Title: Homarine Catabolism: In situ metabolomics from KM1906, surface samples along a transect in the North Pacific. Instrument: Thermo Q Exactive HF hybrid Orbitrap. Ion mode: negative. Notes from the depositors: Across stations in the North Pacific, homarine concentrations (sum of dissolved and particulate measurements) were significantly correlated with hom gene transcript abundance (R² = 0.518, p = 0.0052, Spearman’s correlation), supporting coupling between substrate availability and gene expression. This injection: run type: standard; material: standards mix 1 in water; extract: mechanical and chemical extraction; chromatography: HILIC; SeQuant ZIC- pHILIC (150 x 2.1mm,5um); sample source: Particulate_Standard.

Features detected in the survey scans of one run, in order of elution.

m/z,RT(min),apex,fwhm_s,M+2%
91.029,5.14,6.8e4,16,-
298.914,5.14,6.2e4,12,-
61.036,5.14,5.7e4,15,-
227.072,5.15,1.1e5,6,-
265.158,5.15,7.9e4,29,-
116.034,5.15,6.7e4,9,-
312.172,5.15,6.6e4,4,-
301.160,5.15,6.1e4,16,-
219.175,5.15,5.6e4,6,-
112.998,5.17,7.2e4,35,-
139.937,5.17,5.0e4,7,-
474.286,5.18,7.5e4,17,-
414.876,5.18,5.6e4,19,-
215.083,5.20,6.1e4,16,-
123.901,5.20,5.9e4,10,-
227.057,5.21,8.7e4,33,-
283.630,5.21,5.1e4,15,-
99.044,5.21,4.3e4,6,-
474.843,5.23,8.1e4,5,-
118.917,5.23,4.3e4,8,-
233.924,5.24,7.3e4,27,-
350.861,5.24,6.6e4,12,-
185.010,5.26,4.6e4,23,-
337.331,5.27,7.2e4,44,-
312.172,5.27,6.1e4,5,-
196.903,5.27,4.8e4,7,-
242.176,5.30,1.8e5,251,-
277.145,5.32,6.8e4,6,-
93.017,5.32,5.7e4,7,-
123.055,5.34,7.2e4,18,-
143.071,5.34,5.4e4,9,-
123.982,5.34,4.4e4,22,-
221.155,5.35,9.7e4,14,-
156.943,5.37,8.9e4,38,-
276.932,5.37,7.5e4,7,-
78.973,5.38,5.1e4,16,-
292.892,5.41,1.6e5,43,-
96.008,5.41,6.6e4,8,-
273.883,5.41,5.6e4,36,-
219.175,5.43,6.8e4,21,-
